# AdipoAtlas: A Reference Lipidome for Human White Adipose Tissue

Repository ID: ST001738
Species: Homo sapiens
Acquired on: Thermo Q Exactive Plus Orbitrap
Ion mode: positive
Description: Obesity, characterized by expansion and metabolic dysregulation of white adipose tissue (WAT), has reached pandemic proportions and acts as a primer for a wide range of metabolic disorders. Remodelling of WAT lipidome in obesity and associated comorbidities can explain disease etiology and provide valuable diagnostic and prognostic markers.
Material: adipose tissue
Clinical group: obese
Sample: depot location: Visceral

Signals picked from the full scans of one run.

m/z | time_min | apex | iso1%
244.264 | 3.01 | 6.2e5 | 17
400.357 | 3.01 | 4.6e5 | -
374.262 | 3.01 | 4.6e5 | -
608.385 | 3.01 | 4.5e5 | -
159.970 | 3.06 | 3.4e6 | -
175.985 | 3.06 | 2.2e6 | -
158.973 | 3.06 | 1.9e6 | -
231.116 | 3.06 | 1.6e6 | -
211.012 | 3.06 | 1.4e6 | -
177.981 | 3.06 | 8.2e5 | -
201.072 | 3.06 | 8.1e5 | -
176.023 | 3.06 | 6.5e5 | -
176.983 | 3.06 | 5.9e5 | -
203.996 | 3.06 | 5.5e5 | -
162.969 | 3.06 | 5.4e5 | -
217.050 | 3.06 | 5.0e5 | -
161.968 | 3.06 | 4.8e5 | -
181.028 | 3.06 | 3.4e6 | 7
199.999 | 3.06 | 2.8e6 | 8
165.051 | 3.06 | 1.7e6 | 12
300.290 | 3.06 | 1.3e6 | 18
183.062 | 3.06 | 1.3e6 | 14
158.154 | 3.06 | 1.0e6 | -
202.994 | 3.06 | 1.0e6 | -
206.140 | 3.06 | 8.9e5 | -
384.362 | 3.06 | 8.1e5 | 30
286.274 | 3.06 | 6.0e5 | -
284.222 | 3.06 | 5.7e5 | -
186.995 | 3.06 | 5.4e5 | -
248.222 | 3.06 | 5.1e5 | -
244.264 | 3.06 | 4.8e5 | -
212.118 | 3.06 | 4.8e5 | -
609.401 | 3.06 | 4.7e5 | -
188.093 | 3.08 | 6.9e5 | -
189.114 | 3.08 | 6.9e5 | -
179.093 | 3.09 | 1.6e6 | -
152.082 | 3.09 | 8.7e5 | -
166.098 | 3.09 | 6.1e5 | -
167.093 | 3.10 | 1.3e6 | -
202.109 | 3.10 | 9.6e5 | -
166.109 | 3.10 | 4.8e5 | -
362.759 | 3.10 | 4.8e5 | 35
183.124 | 3.10 | 4.5e5 | -
652.411 | 3.11 | 1.1e6 | 40
204.125 | 3.11 | 1.0e6 | -
736.432 | 3.11 | 9.2e5 | 38
692.406 | 3.11 | 8.8e5 | 32
741.388 | 3.11 | 7.2e5 | 36
697.362 | 3.11 | 6.5e5 | -
657.367 | 3.11 | 6.1e5 | -
608.385 | 3.12 | 1.1e6 | 24
405.196 | 3.12 | 8.3e5 | -
194.140 | 3.12 | 7.8e5 | -
155.129 | 3.12 | 6.9e5 | -
400.357 | 3.12 | 6.5e5 | -
233.151 | 3.12 | 5.3e5 | -
218.140 | 3.12 | 4.6e5 | -
181.145 | 3.12 | 4.6e5 | -
158.013 | 3.12 | 2.6e6 | 5
192.124 | 3.12 | 1.8e6 | -
190.109 | 3.12 | 1.6e6 | 12
158.973 | 3.12 | 1.4e6 | -
355.220 | 3.12 | 1.1e6 | 30
180.124 | 3.12 | 8.6e5 | -
219.135 | 3.12 | 7.0e5 | -
217.120 | 3.12 | 6.9e5 | -
176.023 | 3.12 | 5.5e5 | -
201.072 | 3.12 | 5.1e5 | -
346.707 | 3.12 | 4.7e5 | 31
223.064 | 3.15 | 6.3e5 | -
736.432 | 3.16 | 1.1e6 | 40
167.093 | 3.16 | 1.1e6 | -
692.406 | 3.16 | 9.7e5 | -
368.720 | 3.16 | 8.8e5 | 33
203.996 | 3.16 | 4.8e5 | -
231.021 | 3.16 | 4.7e5 | -
377.233 | 3.17 | 3.6e6 | 36
199.039 | 3.17 | 2.5e6 | 7
652.411 | 3.17 | 1.6e6 | 29
211.012 | 3.17 | 1.3e6 | -
202.994 | 3.17 | 1.1e6 | -
400.357 | 3.17 | 9.1e5 | -
214.085 | 3.17 | 5.7e5 | -
202.000 | 3.17 | 5.4e5 | -
175.985 | 3.18 | 1.8e6 | -
335.223 | 3.18 | 1.6e6 | 34
326.709 | 3.18 | 8.3e5 | -
405.196 | 3.18 | 7.9e5 | -
177.981 | 3.18 | 7.8e5 | -
323.181 | 3.18 | 7.7e5 | 18
383.214 | 3.18 | 7.6e5 | -
176.983 | 3.18 | 5.1e5 | -
162.969 | 3.18 | 4.7e5 | -
161.968 | 3.18 | 4.6e5 | -
165.114 | 3.19 | 2.3e6 | -
608.385 | 3.19 | 2.0e6 | 27
613.341 | 3.19 | 5.8e5 | -
151.098 | 3.24 | 3.0e6 | -
221.170 | 3.25 | 1.0e6 | 31
550.629 | 3.27 | 1.6e6 | 39
175.098 | 3.27 | 1.5e6 | 11
522.598 | 3.27 | 1.1e6 | 33
167.093 | 3.27 | 1.1e6 | -
152.082 | 3.27 | 1.0e6 | 8
405.196 | 3.27 | 8.6e5 | -
200.093 | 3.27 | 6.8e5 | 13
188.093 | 3.27 | 6.6e5 | 12
177.077 | 3.27 | 5.7e5 | 9
164.101 | 3.27 | 4.7e5 | -
159.067 | 3.27 | 4.5e5 | -
161.082 | 3.28 | 2.4e6 | 9
165.077 | 3.28 | 1.8e6 | 9
173.082 | 3.28 | 5.5e5 | -
302.196 | 3.30 | 1.4e6 | 18
151.098 | 3.31 | 3.2e6 | -
652.412 | 3.31 | 1.4e6 | 36
244.264 | 3.31 | 1.4e6 | 15
550.629 | 3.31 | 1.1e6 | -
400.357 | 3.31 | 1.1e6 | -
736.433 | 3.31 | 1.0e6 | -
494.566 | 3.31 | 5.9e5 | 39
405.196 | 3.32 | 1.3e6 | -
475.326 | 3.32 | 5.5e5 | -
214.085 | 3.33 | 4.6e5 | -
400.358 | 3.38 | 1.1e6 | 30
323.181 | 3.38 | 9.2e5 | 14
383.214 | 3.38 | 8.7e5 | -
203.996 | 3.38 | 5.9e5 | -
652.412 | 3.38 | 1.7e6 | -
405.196 | 3.38 | 1.5e6 | -
736.433 | 3.38 | 1.0e6 | -
741.388 | 3.38 | 7.5e5 | -
657.367 | 3.38 | 7.1e5 | -
475.326 | 3.41 | 1.4e6 | 26
368.425 | 3.41 | 7.5e5 | 23
222.055 | 3.41 | 5.0e5 | -
653.415 | 3.41 | 4.6e5 | -
288.290 | 3.42 | 1.8e6 | 17
335.223 | 3.42 | 1.3e6 | -
300.290 | 3.42 | 1.1e6 | -
377.735 | 3.42 | 9.0e5 | 25
186.996 | 3.42 | 8.5e5 | -
609.401 | 3.42 | 6.7e5 | 27
326.709 | 3.42 | 6.4e5 | -
191.129 | 3.42 | 4.7e5 | -
153.114 | 3.43 | 3.4e6 | 8
165.114 | 3.43 | 2.9e6 | 10
192.124 | 3.43 | 1.9e6 | 10
178.109 | 3.43 | 1.7e6 | 8
167.129 | 3.43 | 1.5e6 | 10
167.093 | 3.43 | 1.4e6 | -
181.108 | 3.43 | 1.0e6 | -
204.125 | 3.43 | 9.7e5 | -
179.129 | 3.43 | 9.3e5 | -
169.108 | 3.43 | 8.9e5 | -
194.140 | 3.43 | 8.6e5 | 12
242.284 | 3.43 | 8.6e5 | 15
206.140 | 3.43 | 8.4e5 | 14
180.124 | 3.43 | 8.2e5 | -
155.129 | 3.43 | 7.5e5 | -
231.135 | 3.43 | 7.5e5 | -
152.118 | 3.43 | 7.2e5 | -
217.120 | 3.43 | 6.9e5 | -
164.093 | 3.43 | 6.6e5 | -
183.088 | 3.43 | 5.5e5 | -
208.119 | 3.43 | 5.3e5 | -
233.151 | 3.43 | 5.2e5 | -
206.104 | 3.43 | 5.1e5 | -
229.120 | 3.43 | 4.8e5 | -
181.145 | 3.43 | 4.5e5 | -
166.109 | 3.45 | 5.6e5 | -
206.175 | 3.47 | 2.5e6 | 11
158.973 | 3.47 | 2.3e6 | -
164.921 | 3.47 | 1.1e6 | -
176.023 | 3.47 | 7.4e5 | -
180.895 | 3.47 | 6.5e5 | -
217.050 | 3.47 | 6.2e5 | -
161.968 | 3.47 | 5.6e5 | -
202.975 | 3.47 | 5.2e5 | -
609.903 | 3.47 | 4.6e5 | -
184.170 | 3.47 | 4.5e5 | -
177.055 | 3.47 | 4.5e5 | -
175.098 | 3.51 | 1.2e6 | 13
741.388 | 3.51 | 6.4e5 | -
223.064 | 3.51 | 4.7e5 | -
341.255 | 3.52 | 2.2e6 | -
167.093 | 3.54 | 1.0e6 | -
151.098 | 3.55 | 2.9e6 | -
284.295 | 3.55 | 5.3e5 | -
151.098 | 3.57 | 3.3e6 | -
377.233 | 3.57 | 3.1e6 | -
214.253 | 3.57 | 1.2e6 | 17
517.412 | 3.57 | 1.0e6 | 26
475.326 | 3.57 | 9.4e5 | -
368.720 | 3.57 | 7.1e5 | -
175.985 | 3.58 | 2.3e6 | 5
176.023 | 3.58 | 1.0e6 | -
217.050 | 3.58 | 6.2e5 | -
176.983 | 3.58 | 6.1e5 | -
162.969 | 3.58 | 4.6e5 | -
